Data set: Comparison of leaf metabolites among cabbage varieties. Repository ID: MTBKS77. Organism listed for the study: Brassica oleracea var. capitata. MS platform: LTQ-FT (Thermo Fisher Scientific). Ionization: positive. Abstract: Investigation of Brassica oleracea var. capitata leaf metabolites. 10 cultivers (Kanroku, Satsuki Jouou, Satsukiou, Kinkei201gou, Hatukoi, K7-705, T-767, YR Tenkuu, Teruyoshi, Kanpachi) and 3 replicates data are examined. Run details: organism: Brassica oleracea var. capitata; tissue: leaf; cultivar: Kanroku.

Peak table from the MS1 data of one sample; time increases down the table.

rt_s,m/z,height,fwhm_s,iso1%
3064,726.493,8.4e3,14,-
3064,768.545,7.2e3,16,-
3065,828.657,2.3e4,51,-
3065,497.111,1.4e4,27,-
3065,768.528,5.7e3,23,-
3067,309.997,2.9e4,23,-
3067,1036.777,1.9e4,18,-
3067,811.376,1.3e4,61,-
3067,1139.695,1.1e4,23,-
3067,810.454,8.5e3,23,-
3069,380.040,2.3e4,30,-
3069,1316.743,1.9e4,89,-
3069,376.022,1.8e4,7,-
3069,702.536,1.4e4,38,-
3071,731.462,1.6e4,11,-
3071,1141.580,6.4e3,15,-
3071,495.104,6.2e3,9,-
3072,336.326,2.4e4,9,-
3072,726.469,1.0e4,16,-
3072,381.026,7.5e3,36,-
3074,1085.695,1.3e4,9,-
3074,781.540,9.3e3,11,-
3076,885.553,4.8e4,130,-
3076,539.623,1.7e4,32,-
3076,885.509,7.4e3,17,-
3078,1124.721,4.9e4,28,-
3078,658.510,2.4e4,27,-
3078,1176.695,2.1e4,32,-
3080,1101.615,1.5e4,27,75
3080,311.995,1.3e4,75,-
3080,537.149,8.3e3,22,-
3082,308.000,4.6e4,38,-
3082,1341.840,2.9e4,19,-
3082,1441.038,1.7e4,11,-
3082,1022.770,1.1e4,21,-
3085,309.997,3.4e4,15,-
3085,376.021,2.7e4,13,-
3085,1118.653,1.9e4,56,-
3085,811.402,1.7e4,19,-
3087,1317.753,3.3e4,115,-
3087,818.413,1.3e4,22,-
3087,1124.793,7.8e3,15,-
3089,1340.837,2.6e4,33,-
3089,1177.196,2.6e4,15,-
3089,1464.123,1.5e4,22,97
3089,1177.696,1.2e4,26,-
3091,1126.615,8.6e3,13,-
3093,851.253,1.5e4,80,-
3093,614.484,1.5e4,51,-
3095,754.545,2.7e4,24,-
3095,641.271,1.5e4,62,-
3095,376.051,1.0e4,30,-
3097,1315.739,2.3e4,140,-
3097,378.018,1.7e4,22,-
3097,1101.634,1.3e4,45,56
3097,710.485,1.2e4,33,-
3097,555.175,1.1e4,11,-
3097,810.939,1.0e4,31,-
3097,1342.842,9.2e3,24,-
3098,309.997,4.4e4,16,-
3098,733.582,1.4e4,28,-
3098,1139.694,1.3e4,40,-
3098,726.344,1.1e4,20,-
3100,570.458,2.7e4,24,-
3100,625.276,2.5e4,82,-
3102,391.283,3.7e4,14,-
3102,794.505,1.7e4,11,-
3102,1085.694,1.4e4,30,-
3102,1066.641,1.1e4,9,-
3102,810.639,7.1e3,7,-
3104,377.047,1.3e4,14,-
3104,999.292,8.7e3,14,-
3106,1123.534,2.9e4,57,-
3106,376.021,2.3e4,32,-
3106,1318.757,2.2e4,51,-
3106,1139.574,2.0e4,118,-
3107,1373.381,1.2e4,9,-
3107,657.265,1.0e4,17,-
3107,926.268,8.6e3,7,-
3109,643.588,2.1e4,48,44
3109,666.603,1.9e4,46,-
3109,539.628,1.4e4,19,-
3109,359.753,1.3e4,47,-
3109,778.228,8.3e3,21,-
3111,382.029,4.5e4,19,-
3111,309.997,3.4e4,7,-
3111,796.594,2.2e4,28,-
3111,727.395,9.4e3,10,-
3111,359.741,9.3e3,12,-
3112,308.000,4.6e4,7,-
3112,886.557,3.1e4,107,-
3112,235.187,9.1e3,14,-
3114,999.558,3.8e4,24,-
3114,1140.577,1.7e4,39,-
3114,818.914,1.4e4,33,-
3114,1101.617,1.3e4,15,85
3114,738.508,1.2e4,79,-
3114,725.463,6.1e3,12,-
3116,658.511,1.3e4,16,-
3116,612.208,9.3e3,43,-
3116,726.467,7.3e3,21,-
3116,1141.733,6.8e3,10,-
3117,810.400,3.9e4,35,-
3117,609.269,3.5e4,70,-
3117,526.431,1.7e4,45,-
3117,1037.779,1.5e4,14,84
3117,391.289,1.4e4,8,-
3117,539.612,1.4e4,33,-
3117,537.149,1.2e4,24,-
3117,556.173,1.1e4,19,-
3117,810.437,1.1e4,73,-
3117,1088.521,9.9e3,54,-
3119,1000.562,2.4e4,19,-
3119,766.316,1.6e4,9,-
3119,768.312,1.3e4,9,-
3121,308.000,4.8e4,28,15
3121,236.187,1.6e4,15,-
3121,625.458,1.0e4,26,-
3121,628.172,7.7e3,25,-
3123,776.233,2.5e4,30,-
3123,1066.642,9.2e3,7,-
3124,1369.384,2.6e4,148,-
3124,376.022,2.1e4,18,-
3124,235.185,1.5e4,66,-
3124,1124.798,1.3e4,30,-
3124,852.249,1.2e4,26,-
3124,926.270,1.0e4,25,-
3124,707.491,9.3e3,7,-
3126,961.586,2.7e4,19,-
3126,482.405,1.8e4,28,-
3126,1118.765,8.1e3,16,-
3126,708.469,7.5e3,14,-
3126,1118.789,7.1e3,25,-
3130,1105.668,4.8e4,360,-
3130,380.027,3.0e4,28,-
3130,615.498,2.8e4,54,-
3132,1232.251,1.6e4,23,-
3132,1385.400,1.2e4,35,-
3132,731.462,1.2e4,55,-
3132,1101.763,8.7e3,12,-
3132,610.306,8.4e3,18,-
3132,810.939,7.9e3,9,-
3133,382.029,3.6e4,21,-
3133,962.590,1.6e4,26,-
3133,956.572,1.1e4,19,-
3133,1140.699,1.1e4,21,-
3133,1444.401,9.2e3,18,-
3135,702.214,4.2e4,208,-
3135,629.194,2.1e4,31,-
3135,616.502,1.9e4,21,-
3135,1124.510,1.2e4,7,-
3135,778.230,7.9e3,12,-
3137,1372.381,1.7e4,23,-
3137,1451.953,1.3e4,28,-
3137,925.272,1.2e4,96,-
3137,924.272,1.1e4,84,-
3137,438.379,1.1e4,32,-
3137,644.592,9.3e3,36,-
3137,842.715,9.3e3,32,65
3137,377.047,8.9e3,17,-
3137,740.521,8.8e3,36,-
3137,609.315,6.3e3,17,-
3139,843.629,1.4e4,51,-
3139,469.400,1.2e4,12,-
3139,269.813,1.1e4,14,-
3140,1370.383,2.8e4,103,-
3140,1368.384,2.4e4,92,-
3140,1495.831,1.6e4,63,-
3140,1383.399,1.4e4,81,-
3140,777.233,1.2e4,36,-
3140,1120.659,8.9e3,16,-
3140,1382.398,8.3e3,29,-
3140,1101.613,8.0e3,14,-
3140,864.268,7.2e3,15,-
3140,1126.602,5.5e3,18,-
3142,842.653,2.6e4,25,-
3142,726.344,1.7e4,28,-
3142,1231.247,1.4e4,19,141
3142,716.230,1.3e4,36,-
3142,1072.313,8.2e3,9,-
3142,790.248,8.0e3,17,-
3144,864.655,2.7e4,67,-
3144,1107.676,1.5e4,101,-
3144,1450.951,1.1e4,39,-
3144,497.111,9.7e3,13,-
3144,880.629,9.6e3,17,-
3144,1140.737,7.0e3,16,-
3146,236.186,1.3e4,10,-
3146,727.394,8.2e3,27,-
3146,1101.767,6.9e3,18,-
3147,1140.579,1.5e4,33,-
3147,1126.624,7.9e3,9,-
3147,724.460,5.4e3,10,-
3149,378.015,7.8e3,14,-
3151,382.029,3.1e4,19,-
3151,541.281,1.4e4,13,-
3152,770.579,2.6e4,42,-
3152,842.626,2.3e4,71,-
3152,1443.408,8.6e3,10,-
3152,794.535,8.3e3,27,-
